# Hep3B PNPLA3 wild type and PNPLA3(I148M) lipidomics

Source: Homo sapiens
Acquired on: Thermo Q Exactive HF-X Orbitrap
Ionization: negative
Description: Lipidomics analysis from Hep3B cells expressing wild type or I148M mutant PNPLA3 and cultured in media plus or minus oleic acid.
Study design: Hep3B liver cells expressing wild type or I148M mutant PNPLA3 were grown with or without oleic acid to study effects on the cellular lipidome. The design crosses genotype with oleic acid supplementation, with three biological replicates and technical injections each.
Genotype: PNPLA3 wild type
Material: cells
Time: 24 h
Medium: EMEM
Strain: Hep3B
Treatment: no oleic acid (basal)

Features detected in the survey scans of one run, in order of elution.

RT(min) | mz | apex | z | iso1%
18.98 | 1411.9648 | 3.3e5 | 1 | 98
18.98 | 967.8457 | 4.6e4 | 1 | 62
18.98 | 694.6724 | 4.0e4 | - | -
18.98 | 242.9944 | 3.6e4 | - | -
19.00 | 1475.9921 | 3.5e5 | - | -
19.00 | 1498.9795 | 5.3e4 | - | -
19.00 | 587.4717 | 3.7e4 | - | -
19.01 | 1461.9781 | 4.8e4 | 1 | 69
19.01 | 659.4542 | 4.2e4 | - | -
19.05 | 1437.9819 | 2.8e5 | 1 | 89
19.05 | 1476.9980 | 2.8e5 | - | -
19.05 | 1499.9902 | 7.7e4 | - | -
19.05 | 214.4480 | 6.0e4 | - | -
19.05 | 1321.9180 | 3.7e4 | - | -
19.05 | 472.0822 | 3.5e4 | - | -
19.06 | 248.9450 | 6.6e4 | - | -
19.06 | 1459.9622 | 4.6e4 | 1 | 91
19.08 | 1347.9325 | 1.4e5 | 1 | 73
19.08 | 368.9615 | 9.0e4 | - | -
19.08 | 249.0337 | 5.8e4 | - | -
19.08 | 832.6058 | 5.0e4 | - | -
19.09 | 1395.9298 | 1.0e5 | 1 | 89
19.09 | 236.1052 | 6.5e4 | - | -
19.09 | 248.8894 | 5.1e4 | - | -
19.10 | 1421.9460 | 2.9e5 | 1 | 91
19.10 | 699.4790 | 9.4e4 | - | -
19.10 | 1489.9337 | 8.3e4 | 1 | 110
19.10 | 820.7406 | 6.1e4 | - | -
19.10 | 1557.9224 | 5.0e4 | 1 | 105
19.10 | 621.4755 | 3.6e4 | - | -
19.10 | 223.0282 | 3.5e4 | - | -
19.12 | 407.1687 | 9.2e4 | - | -
19.12 | 221.1544 | 5.3e4 | - | -
19.12 | 529.4714 | 4.1e4 | - | -
19.13 | 822.7561 | 2.0e5 | 1 | 59
19.13 | 846.7562 | 6.1e4 | 1 | 54
19.13 | 916.7586 | 5.0e4 | - | -
19.13 | 329.2333 | 3.6e4 | - | -
19.15 | 565.5566 | 2.3e5 | - | -
19.15 | 551.5411 | 2.2e5 | 1 | 37
19.15 | 556.5015 | 1.6e5 | - | -
19.15 | 294.1793 | 5.8e4 | - | -
19.15 | 300.9199 | 5.1e4 | - | -
19.15 | 1502.0046 | 4.3e4 | 1 | 86
19.15 | 1463.9211 | 4.2e4 | - | -
19.15 | 591.5723 | 4.2e4 | - | -
19.15 | 288.8651 | 3.8e4 | - | -
19.15 | 553.5023 | 3.8e4 | - | -
19.16 | 1515.9484 | 1.6e5 | 1 | 85
19.16 | 542.4861 | 5.5e4 | - | -
19.16 | 629.4434 | 5.2e4 | 1 | 41
19.16 | 1509.9298 | 5.2e4 | 1 | 106
19.16 | 1464.0010 | 4.6e4 | 1 | 111
19.16 | 585.5344 | 3.9e4 | - | -
19.16 | 287.8661 | 3.5e4 | - | -
19.18 | 712.4869 | 1.8e5 | 2 | 75
19.18 | 579.5724 | 1.7e5 | 1 | 57
19.18 | 1583.9361 | 9.0e4 | 1 | 71
19.18 | 713.6203 | 8.0e4 | - | -
19.18 | 699.9808 | 7.2e4 | 2 | 44
19.18 | 1561.9495 | 4.0e4 | - | -
19.18 | 1651.9251 | 3.6e4 | 1 | 134
19.18 | 577.5566 | 3.5e4 | - | -
19.19 | 299.9190 | 3.5e5 | - | -
19.19 | 583.5302 | 2.6e5 | - | -
19.19 | 297.2434 | 3.6e4 | - | -
19.21 | 290.8656 | 4.3e4 | - | -
19.22 | 723.6863 | 3.6e4 | - | -
19.24 | 481.3325 | 1.2e5 | - | -
19.24 | 726.4991 | 6.6e4 | - | -
19.24 | 462.3227 | 4.5e4 | - | -
19.24 | 1677.9380 | 3.7e4 | - | -
19.25 | 227.0923 | 4.8e4 | - | -
19.25 | 627.5938 | 3.9e4 | - | -
19.25 | 297.1623 | 3.9e4 | - | -
19.28 | 725.4955 | 1.5e5 | 2 | 78
19.28 | 1541.9644 | 1.3e5 | 1 | 94
19.28 | 708.6888 | 7.6e4 | - | -
19.28 | 514.4544 | 4.6e4 | - | -
19.28 | 1535.9426 | 3.7e4 | 1 | 96
19.30 | 862.6858 | 6.9e4 | 1 | 55
19.30 | 1294.1259 | 5.9e4 | 1 | 101
19.30 | 482.3360 | 4.5e4 | - | -
19.31 | 1415.9870 | 8.8e4 | - | -
19.31 | 1609.9501 | 7.3e4 | 1 | 91
19.31 | 398.3722 | 3.5e4 | - | -
19.32 | 1387.9634 | 8.1e4 | 1 | 98
19.34 | 214.4475 | 5.6e4 | - | -
19.35 | 1413.9800 | 2.1e5 | 1 | 94
19.35 | 1435.9625 | 4.4e4 | 1 | 83
19.38 | 1478.0101 | 2.3e5 | 1 | 84
19.40 | 1439.9962 | 2.7e5 | 1 | 82
19.40 | 1461.9770 | 5.0e4 | 1 | 94
19.40 | 203.9285 | 3.8e4 | - | -
19.41 | 442.8941 | 3.6e4 | - | -
19.43 | 848.7724 | 6.2e4 | 1 | 61
19.44 | 822.7570 | 4.8e4 | - | -
19.44 | 1013.8267 | 4.4e4 | - | -
19.49 | 1349.9482 | 7.1e4 | 1 | 81
19.50 | 1375.9639 | 3.3e5 | 1 | 80
